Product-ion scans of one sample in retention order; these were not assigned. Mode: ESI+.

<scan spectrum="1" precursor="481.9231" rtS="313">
<mzs>144.0740 177.1125 188.1011 196.0870 221.1322 233.0660 240.1117 361.9972 453.2342 481.9258</mzs>
<intensities>0.58 0.48 0.45 0.30 0.35 0.33 0.57 0.31 0.42 1.00</intensities>
</scan>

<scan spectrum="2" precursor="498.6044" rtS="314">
<mzs>148.0413 174.0696 177.1137 189.0434 254.1467 262.1259 277.0987 496.5951 496.9351 498.5993</mzs>
<intensities>0.27 0.21 0.33 0.25 0.25 0.22 0.19 0.61 0.98 1.00</intensities>
</scan>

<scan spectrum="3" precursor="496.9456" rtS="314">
<mzs>133.0851 139.0294 144.0728 166.0889 177.1142 196.0851 218.0964 233.0656 251.0776 481.9573</mzs>
<intensities>0.98 0.52 0.66 0.69 0.59 0.54 0.60 1.00 0.77 0.46</intensities>
</scan>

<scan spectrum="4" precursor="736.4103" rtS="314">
<mzs>145.0778 235.1274 409.1684 456.2940 604.4900 623.0434 644.0043 673.7626 697.3558 736.4101</mzs>
<intensities>0.07 0.07 0.07 0.07 0.06 0.08 0.13 0.07 0.07 1.00</intensities>
</scan>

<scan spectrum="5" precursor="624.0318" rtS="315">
<mzs>393.9693 413.9772 455.9870 475.9921 477.9897 540.0062 558.0139 622.0286 624.0331</mzs>
<intensities>0.03 0.03 0.04 0.04 0.05 0.14 0.04 1.00 0.03</intensities>
</scan>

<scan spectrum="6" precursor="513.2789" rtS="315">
<mzs>144.0756 177.1114 240.1067 262.1243 321.1205 337.2537 341.2236 511.2721 511.6094 513.2801</mzs>
<intensities>0.32 0.37 0.20 0.17 0.19 0.19 0.20 0.66 0.63 1.00</intensities>
</scan>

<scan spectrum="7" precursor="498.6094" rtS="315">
<mzs>102.0669 133.0857 139.0326 144.0789 166.0872 177.1110 481.2619 496.5966 496.9304 498.6020</mzs>
<intensities>0.21 0.61 0.18 0.21 0.21 0.22 0.29 0.44 0.39 1.00</intensities>
</scan>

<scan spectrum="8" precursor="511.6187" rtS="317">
<mzs>102.0713 124.0807 133.0854 144.0759 166.0876 177.1116 199.0925 265.1671 352.9623 481.2644</mzs>
<intensities>0.46 0.70 0.76 1.00 0.43 0.71 0.44 0.42 0.33 0.36</intensities>
</scan>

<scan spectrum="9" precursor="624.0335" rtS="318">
<mzs>331.9536 393.9686 455.9857 477.9899 540.0032 558.0146 622.0284 624.0280</mzs>
<intensities>0.02 0.03 0.03 0.05 0.12 0.04 1.00 0.03</intensities>
</scan>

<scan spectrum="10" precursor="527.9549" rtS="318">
<mzs>133.0889 188.1032 218.0952 233.0684 251.0766 413.1678 511.6212 525.9481 526.2801 527.9570</mzs>
<intensities>0.16 0.20 0.16 0.20 0.13 0.14 0.18 0.44 0.41 1.00</intensities>
</scan>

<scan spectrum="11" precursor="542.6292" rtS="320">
<mzs>144.0751 188.1072 189.0478 218.0971 277.0955 469.1845 526.2811 540.6269 540.9608 542.6292</mzs>
<intensities>0.15 0.12 0.11 0.14 0.15 0.11 0.15 0.56 0.89 1.00</intensities>
</scan>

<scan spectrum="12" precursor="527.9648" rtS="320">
<mzs>102.0680 124.0799 133.0842 144.0758 155.0962 177.1086 221.1427 393.2094 525.9473 526.2814</mzs>
<intensities>0.45 0.42 1.00 0.94 0.41 0.56 0.35 0.37 0.63 0.48</intensities>
</scan>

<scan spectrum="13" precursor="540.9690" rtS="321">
<mzs>133.0862 135.0491 138.0245 144.0774 166.0910 177.1114 233.0693 251.0800 277.0937 391.2332</mzs>
<intensities>0.83 0.64 1.00 0.80 0.82 0.79 0.66 0.63 0.72 0.61</intensities>
</scan>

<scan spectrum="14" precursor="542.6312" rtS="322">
<mzs>133.0864 144.0769 145.0114 155.0999 166.0871 188.1057 233.0661 540.6218 540.9520 542.6309</mzs>
<intensities>0.30 0.31 0.21 0.21 0.20 0.18 0.21 0.39 0.48 1.00</intensities>
</scan>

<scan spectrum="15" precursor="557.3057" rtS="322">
<mzs>133.0867 166.0870 177.1097 188.0963 233.0726 277.0917 340.1729 555.2910 555.6318 557.3044</mzs>
<intensities>0.18 0.10 0.17 0.10 0.10 0.11 0.10 0.34 0.49 1.00</intensities>
</scan>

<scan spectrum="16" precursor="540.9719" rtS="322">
<mzs>102.0682 131.0701 133.0854 144.0747 166.0900 177.1078 189.0467 349.1865 482.2629 523.2770</mzs>
<intensities>0.31 0.26 0.43 0.46 0.36 1.00 0.58 0.30 0.27 0.26</intensities>
</scan>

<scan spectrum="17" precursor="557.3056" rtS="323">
<mzs>129.1013 131.0784 133.0842 144.0752 161.0652 221.1404 277.0970 555.2985 555.6382 557.3038</mzs>
<intensities>0.09 0.08 0.20 0.25 0.09 0.08 0.12 0.35 0.37 1.00</intensities>
</scan>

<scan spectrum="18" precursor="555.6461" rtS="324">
<mzs>102.0648 133.0861 144.0770 166.0885 177.1138 178.1112 210.1161 233.0607 481.2557 555.6379</mzs>
<intensities>0.26 0.73 0.32 0.40 0.55 0.28 0.29 0.39 0.33 1.00</intensities>
</scan>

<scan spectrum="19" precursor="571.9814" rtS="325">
<mzs>129.1013 133.0846 144.0743 177.1113 188.1054 221.1324 437.2261 569.9761 570.3077 571.9820</mzs>
<intensities>0.08 0.11 0.11 0.09 0.07 0.06 0.06 0.25 0.25 1.00</intensities>
</scan>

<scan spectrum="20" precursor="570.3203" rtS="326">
<mzs>133.0849 144.0759 177.1115 188.1040 233.0685 243.1214 249.0734 427.2297 523.2651 555.6295</mzs>
<intensities>0.62 1.00 0.52 0.26 0.26 0.29 0.26 0.26 0.28 0.38</intensities>
</scan>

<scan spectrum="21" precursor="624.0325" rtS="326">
<mzs>393.9691 415.9727 455.9874 475.9910 477.9886 540.0054 558.0164 622.0287 624.0381</mzs>
<intensities>0.03 0.02 0.02 0.03 0.05 0.13 0.05 1.00 0.04</intensities>
</scan>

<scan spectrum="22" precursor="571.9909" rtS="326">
<mzs>102.0657 124.0810 133.0848 144.0740 166.0877 177.1112 435.2241 481.2630 569.9720 570.3093</mzs>
<intensities>0.41 0.47 0.94 0.50 0.45 0.61 0.25 0.26 1.00 0.58</intensities>
</scan>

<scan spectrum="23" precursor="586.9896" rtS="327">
<mzs>133.0874 144.0748 166.0898 177.1128 189.0421 221.1317 584.6503 584.9901 585.3155 586.9905</mzs>
<intensities>0.15 0.08 0.15 0.10 0.09 0.10 0.33 0.50 0.18 1.00</intensities>
</scan>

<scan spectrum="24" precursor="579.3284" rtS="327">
<mzs>124.0776 133.0852 137.0640 144.0772 146.0687 166.0913 177.1103 188.1048 233.0712 557.6424</mzs>
<intensities>0.28 1.00 0.28 0.59 0.27 0.35 0.35 0.29 0.27 0.25</intensities>
</scan>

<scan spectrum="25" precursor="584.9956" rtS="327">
<mzs>102.0686 111.0416 117.0900 133.0863 144.0737 146.0945 152.0565 166.0894 177.1110 221.1377</mzs>
<intensities>0.33 0.35 0.36 1.00 0.96 0.48 0.54 0.83 0.67 0.49</intensities>
</scan>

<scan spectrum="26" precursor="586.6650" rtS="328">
<mzs>102.0647 133.0860 166.0886 177.1103 188.1106 277.0938 375.2082 570.6327 584.6519 584.9838</mzs>
<intensities>0.37 1.00 0.63 0.78 0.33 0.38 0.43 0.34 0.94 0.60</intensities>
</scan>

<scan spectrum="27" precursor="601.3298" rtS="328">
<mzs>133.0877 144.0787 151.0618 206.0626 218.1002 221.1345 337.1955 599.3285 599.6555 601.3300</mzs>
<intensities>0.08 0.09 0.05 0.07 0.06 0.07 0.05 0.26 0.27 1.00</intensities>
</scan>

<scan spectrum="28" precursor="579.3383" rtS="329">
<mzs>102.0668 124.0812 133.0843 144.0756 155.1040 166.0873 177.1084 188.0999 191.7773 210.1187</mzs>
<intensities>0.25 0.63 1.00 0.25 0.32 0.27 0.56 0.23 0.21 0.26</intensities>
</scan>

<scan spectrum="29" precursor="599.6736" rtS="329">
<mzs>124.0800 133.0849 144.0757 155.0968 166.0876 177.1107 188.1007 221.1338 287.1618 577.6332</mzs>
<intensities>0.40 0.66 0.93 0.48 0.56 1.00 0.40 0.72 0.40 0.46</intensities>
</scan>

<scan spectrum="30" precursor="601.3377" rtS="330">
<mzs>102.0657 133.0857 144.0765 177.1104 188.0973 523.2707 525.2919 599.3247 599.6592 601.3301</mzs>
<intensities>0.10 0.37 0.24 0.42 0.16 0.11 0.12 0.37 0.26 1.00</intensities>
</scan>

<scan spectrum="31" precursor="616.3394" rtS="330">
<mzs>129.0973 133.0852 144.0742 166.0886 383.6957 569.3160 614.0044 614.3348 614.6668 616.3395</mzs>
<intensities>0.07 0.16 0.18 0.13 0.07 0.07 0.18 0.46 0.24 1.00</intensities>
</scan>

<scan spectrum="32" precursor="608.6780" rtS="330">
<mzs>120.0791 133.0854 144.0754 166.0923 177.1117 188.1023 196.0830 232.1245 424.2127 567.3058</mzs>
<intensities>0.24 1.00 0.54 0.38 0.79 0.23 0.21 0.29 0.23 0.24</intensities>
</scan>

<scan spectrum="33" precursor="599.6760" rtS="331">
<mzs>133.0842 144.0760 166.0858 177.1105 221.1380 265.1609 276.1563 305.1522 351.9870 481.2675</mzs>
<intensities>0.83 0.65 1.00 0.86 0.39 0.31 0.28 0.29 0.33 0.48</intensities>
</scan>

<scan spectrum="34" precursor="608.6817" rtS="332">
<mzs>102.0654 111.0709 124.0794 133.0855 134.0849 144.0762 155.0991 177.1116 188.1011 199.1212</mzs>
<intensities>0.22 0.29 0.37 0.49 0.26 0.25 0.29 1.00 0.29 0.26</intensities>
</scan>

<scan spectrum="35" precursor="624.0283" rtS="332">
<mzs>393.9691 455.9835 475.9938 477.9880 540.0056 558.0137 622.0289 624.0287</mzs>
<intensities>0.03 0.02 0.03 0.05 0.13 0.04 1.00 0.03</intensities>
</scan>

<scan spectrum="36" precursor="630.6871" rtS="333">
<mzs>133.0868 144.0735 166.0900 177.1109 188.1030 221.1348 394.2027 628.6766 629.0168 630.6801</mzs>
<intensities>0.20 0.15 0.19 0.22 0.18 0.13 0.10 0.32 0.16 1.00</intensities>
</scan>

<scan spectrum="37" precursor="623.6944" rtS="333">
<mzs>133.0846 393.9680 475.9890 477.9872 540.0043 558.0169 622.0283</mzs>
<intensities>0.02 0.04 0.03 0.05 0.12 0.05 1.00</intensities>
</scan>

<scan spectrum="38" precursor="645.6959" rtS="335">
<mzs>102.0677 122.0624 133.0859 146.0902 166.0863 177.1122 643.3524 643.6843 644.0111 645.6927</mzs>
<intensities>0.11 0.12 0.37 0.13 0.16 0.21 0.32 0.52 0.62 1.00</intensities>
</scan>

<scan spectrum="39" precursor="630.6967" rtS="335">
<mzs>102.0666 133.0865 146.0904 155.0882 166.0884 177.1118 188.1010 419.2213 628.6815 629.0070</mzs>
<intensities>0.70 0.81 0.44 0.41 0.68 0.88 1.00 0.64 0.45 0.56</intensities>
</scan>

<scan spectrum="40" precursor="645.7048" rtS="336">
<mzs>102.0659 133.0858 144.0779 177.1132 178.1149 221.1390 569.3196 643.3566 643.6902 644.0106</mzs>
<intensities>0.59 0.73 0.61 0.70 0.39 0.38 0.46 0.57 0.47 1.00</intensities>
</scan>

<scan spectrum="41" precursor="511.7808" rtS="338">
<mzs>102.0705 133.0837 139.0516 144.0764 174.0680 177.1103 196.0851 509.2908 510.2720 511.7754</mzs>
<intensities>0.56 1.00 0.58 0.98 0.87 0.90 0.73 0.60 0.76 0.59</intensities>
</scan>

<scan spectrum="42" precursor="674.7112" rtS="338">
<mzs>102.0680 124.0801 129.1068 133.0856 144.0751 166.0889 177.1127 188.1009 672.7064 674.7106</mzs>
<intensities>0.19 0.14 0.12 0.50 0.44 0.13 0.25 0.12 0.41 1.00</intensities>
</scan>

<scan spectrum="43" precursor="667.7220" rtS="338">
<mzs>124.0800 133.0854 144.0757 146.0936 166.0874 174.0710 177.1093 199.1253 221.1123 622.0278</mzs>
<intensities>0.46 0.62 0.22 0.28 0.29 0.19 0.55 0.22 0.31 1.00</intensities>
</scan>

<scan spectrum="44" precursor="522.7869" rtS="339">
<mzs>133.0853 166.0856 177.1118 183.0778 188.1008 233.0689 249.1206 262.1230 521.2823 522.7868</mzs>
<intensities>0.62 0.98 0.66 0.50 0.58 0.64 0.50 0.74 0.59 1.00</intensities>
</scan>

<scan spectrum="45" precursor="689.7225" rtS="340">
<mzs>133.0860 144.0765 166.0909 177.1102 210.1151 221.1376 687.3730 687.7175 688.0450 689.7187</mzs>
<intensities>0.31 0.19 0.14 0.39 0.12 0.11 0.23 0.19 0.12 1.00</intensities>
</scan>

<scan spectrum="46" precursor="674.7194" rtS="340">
<mzs>120.0770 133.0868 144.0739 146.0947 166.0856 175.1014 177.1101 190.1161 602.0323 673.0354</mzs>
<intensities>0.30 0.97 0.70 0.43 0.40 0.38 1.00 0.42 0.31 0.55</intensities>
</scan>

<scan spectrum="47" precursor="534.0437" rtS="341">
<mzs>102.0671 130.0463 133.0859 144.0762 221.1353 233.0652 393.2058 532.2831 532.5322 534.0418</mzs>
<intensities>0.40 0.44 0.65 1.00 0.41 0.62 0.45 0.46 0.85 0.55</intensities>
</scan>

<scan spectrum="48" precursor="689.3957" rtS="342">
<mzs>102.0682 123.0392 124.0790 133.0863 166.0875 188.1055 397.2209 545.0857 687.3735 687.7114</mzs>
<intensities>0.50 0.49 0.67 0.77 0.54 1.00 0.53 0.72 0.65 0.56</intensities>
</scan>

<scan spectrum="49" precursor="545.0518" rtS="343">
<mzs>133.0867 144.0764 152.0596 177.1126 196.0849 210.1086 218.0990 240.1096 543.2857 545.0475</mzs>
<intensities>1.00 0.64 0.43 0.79 0.41 0.39 0.39 0.44 0.60 0.77</intensities>
</scan>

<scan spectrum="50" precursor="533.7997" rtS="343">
<mzs>102.0690 124.0824 133.0843 144.0784 166.0899 174.0703 177.1108 188.1024 218.1001 437.2376</mzs>
<intensities>0.37 0.33 1.00 0.28 0.23 0.28 0.39 0.28 0.24 0.23</intensities>
</scan>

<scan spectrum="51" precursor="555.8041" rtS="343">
<mzs>133.0835 144.0751 174.0698 177.1111 188.1038 189.0401 233.0712 554.2389 554.3013 555.8028</mzs>
<intensities>0.42 0.38 0.41 0.49 0.43 0.37 0.45 0.51 1.00 0.81</intensities>
</scan>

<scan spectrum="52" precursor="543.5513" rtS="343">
<mzs>102.0665 124.0795 131.0576 133.0856 144.0748 146.0940 174.0732 233.0714 337.1696 525.2998</mzs>
<intensities>0.54 0.69 0.36 1.00 0.85 0.37 0.54 0.41 0.38 0.40</intensities>
</scan>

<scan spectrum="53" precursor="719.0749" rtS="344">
<mzs>133.0856 144.0719 146.0894 166.0913 177.1100 701.3892 716.7298 717.0743 717.4048 719.0701</mzs>
<intensities>0.30 0.25 0.26 0.22 0.15 0.17 0.22 0.56 0.17 1.00</intensities>
</scan>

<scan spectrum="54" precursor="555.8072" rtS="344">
<mzs>124.0808 133.0863 144.0786 146.0947 166.0889 177.1103 218.0992 221.1331 554.2923 555.8043</mzs>
<intensities>0.28 0.44 0.51 0.35 0.33 0.48 0.27 0.28 0.40 1.00</intensities>
</scan>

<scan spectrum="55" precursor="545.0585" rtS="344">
<mzs>102.0666 124.0807 133.0844 144.0742 146.0917 177.1106 232.1307 233.0690 543.5469 545.0568</mzs>
<intensities>0.52 0.29 1.00 0.62 0.41 0.63 0.36 0.32 0.34 0.31</intensities>
</scan>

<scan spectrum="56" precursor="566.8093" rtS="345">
<mzs>133.0872 144.0780 166.0909 177.1121 188.1002 189.0453 221.1391 277.0916 565.3057 566.8102</mzs>
<intensities>0.40 0.29 0.46 0.59 0.37 0.31 0.29 0.54 0.55 1.00</intensities>
</scan>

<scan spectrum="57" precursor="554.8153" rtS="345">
<mzs>111.0416 124.0791 133.0878 137.0657 139.0349 144.0776 146.0916 161.0602 177.1124 188.1033</mzs>
<intensities>0.27 0.27 1.00 0.31 0.29 0.40 0.38 0.27 0.42 0.27</intensities>
</scan>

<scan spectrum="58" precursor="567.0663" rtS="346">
<mzs>124.0795 133.0864 144.0762 166.0887 177.1104 188.1017 196.0839 565.2984 565.5552 567.0580</mzs>
<intensities>0.90 1.00 0.66 0.65 0.62 0.71 0.60 0.66 0.50 0.90</intensities>
</scan>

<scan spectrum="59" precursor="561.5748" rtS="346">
<mzs>102.0682 124.0796 133.0851 144.0746 152.0593 168.1052 177.1103 196.0812 218.0995 221.1341</mzs>
<intensities>0.36 0.25 0.83 1.00 0.33 0.25 0.69 0.36 0.38 0.30</intensities>
</scan>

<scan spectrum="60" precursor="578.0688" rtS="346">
<mzs>102.0647 133.0853 144.0745 146.0917 166.0886 177.1101 196.0829 576.3032 576.5628 578.0665</mzs>
<intensities>0.19 0.37 0.59 0.27 0.50 0.28 0.19 0.58 0.54 1.00</intensities>
</scan>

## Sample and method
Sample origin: Homo sapiens
Mass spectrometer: maXis
Method: aqueous extract, maXis
Material: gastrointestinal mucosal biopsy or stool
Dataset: Human dataset
